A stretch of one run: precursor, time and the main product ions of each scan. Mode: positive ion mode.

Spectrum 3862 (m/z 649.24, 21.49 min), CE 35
- 207.19 (67.4%)
- 223.11 (9.5%)
- 225.09 (61.1%)
- 249.15 (26.6%)
- 260.87 (8.3%)
- 263.43 (8.1%)
- 272.78 (8.3%)
- 333.12 (13.5%)
- 387.24 (8.9%)
- 437.22 (20.1%)
- 442.95 (12.4%)
- 455.12 (10.0%)
- 470.86 (10.0%)
- 472.84 (100.0%)
- 617.91 (50.5%)
- 623.87 (21.4%)
- 630.70 (62.2%)
- 631.37 (31.2%)

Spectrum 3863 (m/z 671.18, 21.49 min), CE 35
- 332.09 (4.5%)
- 347.08 (100.0%)
- 495.27 (7.4%)
- 508.89 (6.1%)

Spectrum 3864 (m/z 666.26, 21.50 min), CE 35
- 207.05 (33.3%)
- 406.88 (19.4%)
- 424.73 (47.7%)
- 449.36 (20.9%)
- 472.30 (100.0%)
- 494.13 (43.8%)
- 504.56 (31.2%)
- 517.65 (26.9%)
- 541.68 (25.6%)
- 553.07 (30.5%)
- 575.44 (24.6%)
- 580.01 (19.7%)
- 613.52 (24.9%)
- 629.44 (21.7%)
- 638.90 (25.1%)
- 646.71 (33.2%)
- 648.03 (48.9%)
- 648.91 (82.7%)

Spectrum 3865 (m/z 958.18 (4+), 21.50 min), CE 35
- 917.55 (52.6%)
- 921.36 (38.9%)
- 926.43 (25.5%)
- 930.08 (32.6%)
- 934.00 (29.4%)
- 940.91 (26.3%)
- 942.68 (100.0%)
- 1161.44 (31.4%)
- 1193.90 (30.6%)
- 1217.19 (45.1%)
- 1222.77 (72.1%)
- 1228.08 (26.0%)
- 1228.99 (53.8%)
- 1233.90 (68.1%)
- 1234.59 (39.1%)
- 1238.50 (26.3%)
- 1239.40 (34.1%)
- 1240.24 (54.5%)

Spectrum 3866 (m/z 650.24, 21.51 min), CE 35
- 226.28 (23.6%)
- 248.98 (34.8%)
- 250.24 (19.3%)
- 347.16 (21.2%)
- 417.02 (34.7%)
- 447.82 (30.4%)
- 471.15 (35.9%)
- 472.90 (23.9%)
- 474.09 (42.0%)
- 503.14 (28.5%)
- 533.81 (18.8%)
- 569.27 (31.8%)
- 603.73 (32.7%)
- 612.20 (24.3%)
- 632.27 (47.5%)
- 633.99 (31.7%)
- 636.92 (19.0%)
- 638.04 (100.0%)

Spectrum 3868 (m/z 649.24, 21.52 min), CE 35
- 207.14 (21.9%)
- 225.12 (64.9%)
- 237.23 (30.0%)
- 243.47 (19.3%)
- 292.69 (14.1%)
- 381.53 (14.0%)
- 382.95 (11.8%)
- 437.24 (17.3%)
- 455.30 (14.6%)
- 472.71 (100.0%)
- 495.56 (15.7%)
- 501.96 (14.5%)
- 512.20 (27.2%)
- 526.71 (26.3%)
- 604.94 (15.1%)
- 612.99 (17.4%)
- 621.38 (12.9%)
- 631.41 (44.9%)

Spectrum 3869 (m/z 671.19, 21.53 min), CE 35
- 332.09 (5.2%)
- 347.07 (100.0%)
- 495.21 (6.1%)
- 508.87 (5.7%)

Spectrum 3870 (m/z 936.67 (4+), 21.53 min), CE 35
- 886.54 (38.6%)
- 896.22 (23.6%)
- 898.17 (24.7%)
- 901.19 (41.2%)
- 908.69 (70.9%)
- 1129.79 (29.2%)
- 1158.62 (25.0%)
- 1162.01 (26.2%)
- 1181.24 (27.4%)
- 1188.16 (39.9%)
- 1194.60 (33.9%)
- 1198.34 (39.2%)
- 1200.51 (100.0%)
- 1205.05 (25.3%)
- 1205.85 (67.9%)
- 1211.10 (40.2%)
- 1216.68 (34.2%)
- 1217.34 (24.9%)

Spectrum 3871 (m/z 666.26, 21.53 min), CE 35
- 217.25 (15.6%)
- 342.35 (18.9%)
- 346.98 (20.7%)
- 407.10 (20.6%)
- 424.90 (22.7%)
- 439.98 (22.4%)
- 472.33 (30.4%)
- 490.01 (23.6%)
- 512.81 (30.4%)
- 523.75 (39.5%)
- 531.93 (28.8%)
- 533.15 (37.7%)
- 547.97 (21.0%)
- 594.26 (29.8%)
- 628.86 (22.2%)
- 630.86 (19.3%)
- 641.53 (56.2%)
- 648.30 (100.0%)

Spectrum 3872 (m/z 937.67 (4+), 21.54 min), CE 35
- 886.15 (25.3%)
- 901.09 (43.4%)
- 904.78 (73.6%)
- 905.56 (30.2%)
- 908.28 (40.4%)
- 909.20 (39.7%)
- 912.93 (24.1%)
- 917.38 (26.0%)
- 921.69 (86.4%)
- 1129.79 (24.1%)
- 1168.67 (31.8%)
- 1171.34 (50.7%)
- 1195.05 (55.0%)
- 1200.68 (47.3%)
- 1205.59 (30.1%)
- 1206.54 (42.0%)
- 1211.77 (100.0%)
- 1217.17 (37.0%)

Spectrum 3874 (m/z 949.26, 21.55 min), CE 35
- 309.01 (14.3%)
- 359.16 (12.1%)
- 467.06 (45.0%)
- 478.92 (8.4%)
- 574.35 (23.4%)
- 661.24 (23.3%)
- 699.52 (11.1%)
- 716.77 (24.5%)
- 731.39 (28.2%)
- 759.24 (11.5%)
- 821.22 (100.0%)
- 824.18 (37.0%)
- 861.63 (51.8%)
- 862.40 (18.4%)
- 905.31 (45.7%)

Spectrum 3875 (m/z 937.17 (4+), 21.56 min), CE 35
- 880.99 (51.0%)
- 882.02 (44.3%)
- 900.21 (51.5%)
- 900.94 (44.9%)
- 903.91 (48.6%)
- 908.77 (69.3%)
- 912.55 (70.6%)
- 921.05 (65.7%)
- 921.79 (53.0%)
- 1058.24 (46.4%)
- 1133.15 (48.7%)
- 1141.46 (61.3%)
- 1162.33 (50.4%)
- 1198.26 (53.6%)
- 1200.30 (100.0%)
- 1201.03 (45.0%)
- 1205.78 (59.1%)
- 1211.65 (71.5%)

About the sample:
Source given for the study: Spinacia oleracea
Acquired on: LTQ-FT (Thermo Fisher Scientific)
Sample: cultivar: Kanaji; organism: Spinacia oleracea; tissue: leaf
Title: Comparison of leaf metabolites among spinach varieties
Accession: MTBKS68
